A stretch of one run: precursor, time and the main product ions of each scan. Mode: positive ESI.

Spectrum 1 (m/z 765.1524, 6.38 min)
mz,intensity
337.1042,54
371.0748,44
451.0365,378
452.0378,56
453.0350,54
469.0456,999
470.0485,189

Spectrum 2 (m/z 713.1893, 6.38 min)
mz,intensity
149.0589,47
337.1024,48
371.0756,52
389.0886,64
399.0735,999
400.0813,175
417.0841,603
418.0843,108
420.0635,40

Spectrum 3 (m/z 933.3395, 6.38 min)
mz,intensity
619.2206,999
620.2234,348
621.2228,83
637.2346,225
638.2354,61
639.2438,41
669.3342,68

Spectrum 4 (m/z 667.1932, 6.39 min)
mz,intensity
337.0995,59
351.1160,74
353.0770,999
354.0802,167
355.0748,103
355.2169,69
373.2237,344
374.2302,48
391.2364,99
665.4398,46

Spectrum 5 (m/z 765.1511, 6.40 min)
mz,intensity
389.0855,43
451.0354,332
452.0392,76
469.0453,999
470.0487,202
471.0544,50

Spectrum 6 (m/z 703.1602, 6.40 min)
mz,intensity
149.0582,46
389.0454,370
390.0490,46
391.0420,103
407.0558,999
408.0576,210
409.0527,344

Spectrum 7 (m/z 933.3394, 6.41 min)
mz,intensity
619.2212,999
619.3381,41
620.2297,425
621.2273,95
637.2354,162
638.2375,51

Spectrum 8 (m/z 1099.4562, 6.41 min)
mz,intensity
337.1065,114
491.0208,218
492.0266,80
597.3123,42
598.3141,82
779.3938,56
787.2078,46
788.1347,43
1095.5081,46
1099.4585,999

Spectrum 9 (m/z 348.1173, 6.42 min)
mz,intensity
105.0327,335
147.1143,73
149.0591,999
163.0806,118
183.0208,74
203.1762,70
213.1143,79
225.0631,73
251.0786,88
295.1003,97

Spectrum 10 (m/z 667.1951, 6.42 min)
mz,intensity
337.1022,999
338.1066,182
351.1195,206
352.1192,73
353.0762,875
354.0805,263
355.0830,62
373.2251,178
391.2311,76
665.4453,113

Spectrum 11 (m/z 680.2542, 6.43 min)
mz,intensity
337.1030,405
338.1069,64
365.1349,999
366.1376,189

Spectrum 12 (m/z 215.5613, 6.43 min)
mz,intensity
105.0336,999
105.0598,99
160.9901,401
161.9943,88
179.0002,520
184.0046,110
185.0025,127
190.0510,98
197.0133,657
202.0132,201

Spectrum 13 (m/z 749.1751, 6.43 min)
mz,intensity
149.0612,100
355.0991,285
356.1135,106
435.0601,999
436.0621,256
437.0587,317
437.1951,112
453.0685,791
454.0667,252
455.0639,131

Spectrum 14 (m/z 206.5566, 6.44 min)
mz,intensity
105.0334,999
106.0356,136
116.9991,118
147.9854,144
160.9930,479
179.0020,370
184.0024,185
197.0095,695
198.0130,124
202.0112,156

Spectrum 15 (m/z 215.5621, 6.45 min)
mz,intensity
105.0343,999
146.0172,81
160.9905,202
161.9919,164
162.9818,81
165.9918,95
178.9995,751
184.0055,231
197.0107,532
202.0154,267

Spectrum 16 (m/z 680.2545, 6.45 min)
mz,intensity
337.1031,422
338.1059,106
365.1346,999
366.1369,194
367.1399,42

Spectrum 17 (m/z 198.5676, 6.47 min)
mz,intensity
101.0247,146
105.0335,999
119.0361,163
137.0434,184
145.0139,213
163.0213,244
174.0172,120
181.0351,255
182.0309,192
183.0243,120

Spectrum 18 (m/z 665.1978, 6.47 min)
mz,intensity
149.0580,75
334.0957,101
337.1025,999
338.1058,263
351.0838,57
351.1162,60
353.0766,476
354.0821,72
371.2075,56
373.2232,53

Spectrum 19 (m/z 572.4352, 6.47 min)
mz,intensity
133.0855,76
149.0590,258
217.1206,47
261.1086,485
262.1083,50
313.2681,68
337.1044,999
338.1080,152

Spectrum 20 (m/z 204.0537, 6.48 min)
mz,intensity
77.0297,89
105.0330,999
106.0341,82
114.0601,99
160.9890,161
179.0043,515
179.0381,80
193.0521,74
197.0110,603
202.0156,136

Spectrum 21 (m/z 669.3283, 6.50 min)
mz,intensity
337.1041,330
353.0782,459
354.0813,138
355.2122,333
357.1837,162
373.2241,999
374.2297,158
391.2328,714
392.2317,112
669.3265,290

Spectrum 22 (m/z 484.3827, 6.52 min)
mz,intensity
89.0609,112
105.0336,599
149.0590,999
150.0602,272
199.0444,104
327.2019,212
337.1010,132
355.0982,155
459.1247,284
460.1263,200

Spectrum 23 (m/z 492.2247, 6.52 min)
mz,intensity
105.0327,111
149.0585,283
150.0639,55
334.0970,999
335.0926,94
336.0978,58
371.0814,63
475.1049,158
489.3405,420
490.3407,198

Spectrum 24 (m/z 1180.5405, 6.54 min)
mz,intensity
337.0986,597
563.3020,404
623.3153,448
683.3403,493
684.3377,292
743.3655,999
744.3655,322
983.4406,383
1043.4681,303
1180.5386,686

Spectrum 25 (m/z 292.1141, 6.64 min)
mz,intensity
93.0678,375
149.0582,860
151.1093,304
165.1286,266
193.0038,783
197.0059,256
215.0238,999
221.0463,250
249.0638,399
285.0614,320

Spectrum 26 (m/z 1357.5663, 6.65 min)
mz,intensity
337.0983,110
338.1087,73
397.1563,43
555.3028,51
856.4217,43
871.6161,48
1107.3752,53
1352.6541,44
1355.6111,40
1357.5706,999

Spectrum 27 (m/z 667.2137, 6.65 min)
mz,intensity
233.0777,43
337.1034,999
338.1085,167
351.1183,688
352.1217,154

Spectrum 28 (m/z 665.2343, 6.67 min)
mz,intensity
337.1035,526
338.1051,122
351.1188,999
352.1221,195

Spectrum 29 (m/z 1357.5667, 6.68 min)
mz,intensity
95.0488,44
337.1032,151
351.1184,120
975.4665,51
1046.3969,45
1096.5098,50
1352.6052,52
1353.6123,58
1354.5923,50
1357.5675,999

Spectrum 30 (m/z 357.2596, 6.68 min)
mz,intensity
93.0707,68
105.0343,999
149.0575,114
163.0741,111
177.0898,93
201.1025,57
293.9654,66
327.1943,56
355.2864,79
357.2607,342

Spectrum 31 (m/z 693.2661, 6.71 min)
mz,intensity
133.0847,42
177.1091,42
337.1064,43
351.1191,556
352.1221,163
365.1345,999
366.1389,225

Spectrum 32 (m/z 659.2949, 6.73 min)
mz,intensity
149.0614,111
163.0760,81
289.1201,66
337.1053,178
345.1790,999
346.1825,200
351.1183,63

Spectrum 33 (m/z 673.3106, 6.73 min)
mz,intensity
133.0859,40
149.0603,131
163.0758,83
337.1092,42
345.1788,999
346.1834,129
351.1186,197
365.1358,59

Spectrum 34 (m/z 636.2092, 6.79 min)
mz,intensity
89.0799,227
121.0910,151
133.1152,999
175.1346,134
177.1510,639
221.1876,207
247.2600,384
283.2375,141
291.2946,511
451.3284,178

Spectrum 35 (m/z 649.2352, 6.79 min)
mz,intensity
133.1152,131
177.1512,109
221.1860,43
291.2951,70
337.1774,999
338.1817,149

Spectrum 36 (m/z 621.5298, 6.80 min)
mz,intensity
89.0793,180
133.1156,941
165.1259,213
175.1340,198
177.1509,675
221.1866,305
247.2601,311
291.2951,552
337.1788,999
451.3302,189

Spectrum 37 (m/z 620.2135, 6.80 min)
mz,intensity
89.0790,135
133.1153,847
165.1268,177
177.1508,648
221.1875,196
247.2602,279
291.2946,465
337.1775,999
338.1829,223
451.3270,147

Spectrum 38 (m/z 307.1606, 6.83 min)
mz,intensity
105.0569,999
106.0622,106
117.0948,74
135.0662,77
141.1151,76
149.0933,98
149.1258,72
165.1242,115
197.1070,77
288.3392,72

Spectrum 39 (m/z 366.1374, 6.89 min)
mz,intensity
105.0324,562
108.0453,129
135.0428,134
137.0923,118
161.9964,92
164.9807,170
218.0238,137
219.0132,150
249.1514,136
366.1349,999

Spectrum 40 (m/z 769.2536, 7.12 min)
mz,intensity
323.0789,64
365.1337,79
381.1011,45
399.1104,129
400.1110,41
427.1053,999
428.1072,187
429.1114,47
445.1163,447
446.1208,124

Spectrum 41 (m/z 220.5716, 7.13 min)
mz,intensity
105.0338,899
106.0373,172
160.9921,97
163.0750,80
165.9940,99
179.0032,153
197.0114,414
202.0139,96
212.9836,61
215.0217,999

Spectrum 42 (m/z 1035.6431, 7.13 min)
mz,intensity
133.0878,60
365.1366,95
691.3110,494
692.3146,278
693.3145,235
709.3256,224
710.3279,88
1031.6827,112
1032.6970,72
1035.6444,999

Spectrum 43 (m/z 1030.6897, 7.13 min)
mz,intensity
133.0871,360
177.1125,625
291.2307,223
343.2169,173
365.1350,340
691.3122,999
692.3174,463
709.3171,385
1013.6568,172
1030.6853,986

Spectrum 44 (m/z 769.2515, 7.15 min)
mz,intensity
163.0732,60
291.2307,80
323.0787,69
365.1338,117
366.1373,52
399.1097,130
427.1043,999
428.1095,190
445.1159,617
446.1188,153

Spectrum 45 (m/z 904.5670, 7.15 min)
mz,intensity
115.0737,29
163.0761,20
178.1149,25
193.1161,18
365.1343,42
414.1725,18
431.1921,23
542.2365,24
901.6055,21
904.5681,999

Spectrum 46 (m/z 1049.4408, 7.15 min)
mz,intensity
705.3338,55
707.2892,999
708.2956,411
709.2893,159
710.2870,57
725.3021,142
726.3012,75

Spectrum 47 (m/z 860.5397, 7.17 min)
mz,intensity
133.0889,30
163.0707,28
175.1081,24
178.1111,17
191.1044,28
365.1292,36
856.5758,24
857.5999,22
859.0176,18
860.5418,999

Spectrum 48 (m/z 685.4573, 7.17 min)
mz,intensity
133.0854,999
163.0765,342
165.0906,317
177.1115,416
305.2455,466
341.2684,632
362.1249,413
365.1333,519
495.2547,220
683.4340,969

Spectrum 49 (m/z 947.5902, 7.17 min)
mz,intensity
133.0848,112
365.1344,192
366.1429,83
645.2708,48
675.2855,61
705.2985,49
735.2978,58
943.6292,118
944.5898,50
947.5887,999

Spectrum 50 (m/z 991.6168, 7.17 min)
mz,intensity
177.1127,81
365.1365,165
645.3881,89
691.3089,145
692.3174,83
709.3280,75
987.6719,127
988.6468,78
989.6512,73
991.6212,999

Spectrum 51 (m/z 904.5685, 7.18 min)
mz,intensity
174.1264,55
247.2062,55
283.1401,52
365.1332,119
366.1480,72
474.7029,57
602.2461,57
632.2719,55
663.2874,91
904.5653,999

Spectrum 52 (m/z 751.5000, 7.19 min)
mz,intensity
133.0860,438
177.1142,348
291.2306,302
305.2474,416
365.1317,383
409.1631,310
410.1679,222
411.1272,999
412.1326,344
749.5008,371

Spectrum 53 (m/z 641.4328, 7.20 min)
mz,intensity
133.0842,999
163.0754,698
165.0901,288
175.0961,315
177.1120,776
221.1408,375
301.2147,257
305.2442,801
365.1343,711
639.4000,832

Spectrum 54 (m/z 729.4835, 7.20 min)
mz,intensity
133.0860,108
177.1123,167
221.1346,92
305.2453,114
365.1351,95
383.1032,64
384.1072,61
389.2600,59
727.4584,999
729.4781,143

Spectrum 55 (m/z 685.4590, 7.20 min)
mz,intensity
133.0861,185
177.1173,133
221.1370,144
305.2466,137
341.2657,375
343.2200,247
362.1266,117
365.1352,294
366.1354,119
683.4319,999

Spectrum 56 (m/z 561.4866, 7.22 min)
mz,intensity
105.0343,254
149.0589,579
163.0736,551
193.0853,156
293.2462,230
321.2810,218
405.3747,157
419.3820,174
543.4732,164
561.4815,999

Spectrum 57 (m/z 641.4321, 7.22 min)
mz,intensity
133.0848,615
177.1107,152
221.1378,150
261.2186,299
305.2465,385
343.2235,284
365.1337,401
429.3744,135
639.4080,999
641.4259,182

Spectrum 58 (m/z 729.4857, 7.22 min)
mz,intensity
133.0855,52
365.1355,84
727.4588,999

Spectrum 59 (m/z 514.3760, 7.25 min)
mz,intensity
89.0608,882
133.0843,781
163.0746,480
177.1114,999
283.1766,183
301.1092,128
362.1221,529
399.1169,158
495.3843,205
503.1461,338

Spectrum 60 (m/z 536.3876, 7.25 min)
mz,intensity
89.0618,191
133.0870,812
163.0728,275
177.1111,675
199.1295,209
221.1331,279
283.1714,196
362.1309,999
503.1390,343
521.1494,186

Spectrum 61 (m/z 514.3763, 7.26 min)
mz,intensity
133.0853,999
144.0770,182
155.1004,191
163.0728,133
177.1115,631
199.1219,140
221.1360,311
239.1452,137
283.1718,172
362.1254,220

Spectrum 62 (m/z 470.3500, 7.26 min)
mz,intensity
89.0607,283
133.0849,999
175.0984,146
177.1110,646
208.1407,142
221.1352,185
233.0748,218
239.1436,219
283.1772,338
435.3374,147

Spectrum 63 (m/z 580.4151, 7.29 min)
mz,intensity
89.0604,243
133.0860,999
177.1122,381
221.1376,340
241.2170,169
301.1372,296
315.2907,105
327.2017,102
451.2289,126
577.3282,102

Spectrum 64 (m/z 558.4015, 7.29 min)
mz,intensity
89.0600,251
133.0854,850
149.0592,512
163.0765,999
177.1110,546
193.0865,246
221.1360,268
307.1135,153
365.1629,244
556.4338,158

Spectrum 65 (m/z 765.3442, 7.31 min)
mz,intensity
365.1343,999
366.1384,188
367.1401,48
423.1974,356
424.2011,80

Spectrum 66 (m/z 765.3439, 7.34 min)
mz,intensity
365.1349,999
366.1383,248
423.1979,390
424.2003,70

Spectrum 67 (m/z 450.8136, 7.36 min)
mz,intensity
89.0594,136
105.0324,126
133.0849,502
149.0587,999
177.1139,180
178.1158,111
221.1378,141
241.2132,143
283.1722,150
289.1616,104

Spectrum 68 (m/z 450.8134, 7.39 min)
mz,intensity
89.0605,248
133.0856,999
149.0595,662
166.0922,299
177.1111,780
221.1364,465
241.2149,473
283.1727,302
289.1611,502
433.1891,411

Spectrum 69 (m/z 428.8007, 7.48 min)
mz,intensity
89.0641,150
133.0848,999
144.0744,206
177.1127,649
188.1085,214
239.1425,246
283.1733,156
289.1602,275
333.1903,145
375.2033,147

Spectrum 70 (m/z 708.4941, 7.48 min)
mz,intensity
365.1354,501
366.1397,118
708.4951,999

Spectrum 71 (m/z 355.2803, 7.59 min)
mz,intensity
95.0313,39
119.0498,122
178.9936,34
217.0770,38
244.1229,31
247.1436,48
281.1390,33
331.2138,34
339.2139,51
355.2815,999

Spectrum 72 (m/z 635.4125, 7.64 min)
mz,intensity
200.1314,21
337.1013,171
365.1300,68
456.3603,21
458.0359,25
547.3434,23
591.3809,51
592.3727,29
633.4174,304
635.4120,999

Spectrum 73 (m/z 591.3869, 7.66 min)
mz,intensity
135.0835,33
248.2093,27
305.1252,25
381.3492,22
412.3386,31
429.3683,24
547.3522,57
589.3112,28
589.3943,359
591.3868,999

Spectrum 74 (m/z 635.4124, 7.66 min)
mz,intensity
89.0587,28
325.1949,34
337.1002,211
338.1089,61
591.3688,31
631.4254,29
632.4152,140
633.4188,459
633.5319,27
635.4119,999

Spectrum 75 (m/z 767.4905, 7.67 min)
mz,intensity
116.0622,55
148.1296,55
365.1369,49
379.0590,49
427.2995,53
561.5682,64
595.3613,53
708.4960,51
765.5309,240
767.4912,999

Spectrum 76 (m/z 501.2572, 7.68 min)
mz,intensity
215.0423,245
343.1277,79
371.1205,193
389.1305,64
399.1913,126
401.2043,78
427.1844,140
445.1947,325
446.1988,90
501.2575,999

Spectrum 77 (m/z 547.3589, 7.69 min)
mz,intensity
211.1404,39
261.1107,34
305.1581,37
337.1023,341
339.1045,41
365.1292,33
487.3700,49
511.2997,35
545.3654,477
547.3583,999

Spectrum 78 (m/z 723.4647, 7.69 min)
mz,intensity
121.1026,31
165.0899,26
337.1041,28
355.2820,37
365.1348,36
479.3342,17
679.4292,19
721.4045,29
721.5154,180
723.4678,999

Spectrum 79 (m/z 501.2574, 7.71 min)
mz,intensity
158.9821,129
215.0424,282
345.1438,92
371.1219,322
399.1890,133
401.2017,118
427.1841,126
445.1920,251
499.3673,121
501.2567,999

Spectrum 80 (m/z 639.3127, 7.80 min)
mz,intensity
325.1966,999
326.1999,177
337.1038,737
338.1052,189

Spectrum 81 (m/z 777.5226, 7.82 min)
mz,intensity
355.2797,888
356.2835,152
445.2301,999
446.2358,207

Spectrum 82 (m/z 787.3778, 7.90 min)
mz,intensity
184.0699,105
355.2784,100
445.2315,999
446.2356,258
501.2515,42

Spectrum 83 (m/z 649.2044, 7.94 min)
mz,intensity
149.0594,115
337.1024,999
338.1066,144
527.1640,70
647.4102,90
649.2026,341

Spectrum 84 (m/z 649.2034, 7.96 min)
mz,intensity
105.0340,42
149.0592,193
337.1029,977
338.1076,144
365.1322,47
527.1675,73
649.2028,999

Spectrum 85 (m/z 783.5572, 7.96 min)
mz,intensity
355.2797,999
356.2855,202
357.2838,42
451.2672,262
452.2701,52

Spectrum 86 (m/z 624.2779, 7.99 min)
mz,intensity
105.0339,73
149.0600,182
163.0747,787
164.0804,74
311.2530,224
312.2594,46
325.1971,287
337.1022,999
338.1084,203
393.3476,41

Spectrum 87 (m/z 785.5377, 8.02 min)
mz,intensity
184.0725,51
311.2459,47
355.2781,76
445.2323,101
497.2704,999
498.2747,240
499.2719,68

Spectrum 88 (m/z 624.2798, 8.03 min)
mz,intensity
105.0342,156
149.0589,45
163.0749,999
164.0771,119
311.2541,75
325.1984,164
337.1016,428
338.1057,48
411.3578,47

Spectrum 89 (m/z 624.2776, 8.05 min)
mz,intensity
105.0350,202
163.0748,999
164.0787,111
311.2519,44
325.1983,114
337.1035,215
338.1065,53

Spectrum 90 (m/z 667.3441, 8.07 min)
mz,intensity
158.9946,58
169.0259,57
177.1069,54
325.1964,503
326.1983,146
337.1000,109
355.2778,291
356.2968,50
365.1350,999
366.1378,213

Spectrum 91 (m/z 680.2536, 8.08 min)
mz,intensity
337.1028,477
338.1060,72
365.1344,999
366.1375,196
677.4880,66
678.4764,41

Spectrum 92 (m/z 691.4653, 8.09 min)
mz,intensity
117.0916,256
133.0854,278
185.1907,195
325.2096,166
337.0670,184
337.1034,999
338.1014,180
685.4319,295
685.9271,198
689.4791,185

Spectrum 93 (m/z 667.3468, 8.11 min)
mz,intensity
133.0871,85
149.0567,57
177.1105,59
291.2326,56
325.1983,685
326.1985,112
337.1089,55
355.2790,406
365.1358,999
366.1408,248

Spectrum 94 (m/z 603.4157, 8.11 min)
mz,intensity
89.0602,101
133.0834,147
163.0730,141
261.1120,228
337.1086,133
365.1352,999
366.1395,222
597.3729,205
597.8788,133
601.4100,326

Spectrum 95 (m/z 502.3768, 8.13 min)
mz,intensity
105.0704,27
159.0400,23
163.0766,23
247.0563,25
295.0882,21
303.1872,29
467.2868,21
499.3721,341
500.3835,206
502.3788,999

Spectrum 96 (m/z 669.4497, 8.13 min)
mz,intensity
133.0865,229
177.1127,206
325.1983,610
326.2036,190
337.1037,85
355.2800,259
365.1347,999
366.1327,131
655.4996,145
667.4090,105

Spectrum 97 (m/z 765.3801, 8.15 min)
mz,intensity
337.1028,222
451.2655,999
452.2678,257
453.2698,47

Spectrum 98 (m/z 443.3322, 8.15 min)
mz,intensity
107.0834,94
125.0944,167
151.0733,614
161.0591,107
167.0679,102
179.0701,517
197.0794,348
207.0659,112
225.0749,627
443.3313,999

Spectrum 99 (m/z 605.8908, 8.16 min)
mz,intensity
133.0843,138
261.1027,157
365.1348,999
366.1409,193
499.1799,145
521.2354,152
594.9098,146
597.3774,237
597.8760,140
603.4184,168

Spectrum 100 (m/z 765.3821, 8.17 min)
mz,intensity
337.1034,236
338.1061,47
451.2655,999
452.2674,219

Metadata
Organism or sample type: Homo sapiens
Mass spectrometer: maXis
Study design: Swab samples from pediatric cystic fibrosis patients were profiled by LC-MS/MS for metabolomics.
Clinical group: pediatric cystic fibrosis
Method: maXis LC-MS/MS
Data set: Pediatric CF samples
Accession: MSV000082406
